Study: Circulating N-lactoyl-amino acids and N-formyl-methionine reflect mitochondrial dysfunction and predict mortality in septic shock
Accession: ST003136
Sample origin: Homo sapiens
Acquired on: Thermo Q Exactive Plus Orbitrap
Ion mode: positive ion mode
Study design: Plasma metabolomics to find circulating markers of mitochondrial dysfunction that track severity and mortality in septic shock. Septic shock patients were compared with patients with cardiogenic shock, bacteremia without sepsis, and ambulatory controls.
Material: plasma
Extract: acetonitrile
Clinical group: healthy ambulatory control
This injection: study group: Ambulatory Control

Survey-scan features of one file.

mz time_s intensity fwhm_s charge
118.065 247 2.9e6 6 1
149.060 247 2.4e6 6 1
131.049 247 2.2e6 6 -
107.049 247 1.4e6 5 1
235.173 248 4.4e7 7 1
209.092 248 1.1e7 6 1
231.074 248 4.9e6 6 1
192.065 248 2.0e6 6 1
192.105 248 1.6e6 5 1
86.096 249 2.0e6 6 -
210.050 249 1.5e6 9 1
490.285 250 2.7e6 6 1
232.154 251 3.8e7 7 1
446.259 251 5.0e6 5 1
121.084 251 2.2e6 9 -
402.233 253 6.1e6 5 1
86.096 254 7.0e7 5 1
118.086 254 2.2e6 25 -
132.102 255 2.2e8 7 1
133.105 255 1.5e7 7 1
358.207 255 4.2e6 6 1
176.066 255 1.5e6 7 1
86.096 256 6.4e7 4 1
314.181 256 3.1e6 5 1
257.074 256 1.6e6 7 1
115.087 257 1.9e6 8 1
267.059 258 8.1e6 6 1
245.095 258 3.0e6 5 1
267.077 258 1.6e6 5 1
202.119 260 3.4e6 9 1
253.128 260 1.4e6 5 1
270.155 260 1.4e6 5 1
142.086 261 5.1e6 7 1
242.100 262 3.1e6 5 1
220.118 262 1.9e6 5 1
86.096 266 5.6e7 5 1
132.102 267 1.4e8 7 1
86.096 267 6.3e7 7 1
130.086 267 5.5e7 6 1
133.105 267 9.1e6 7 1
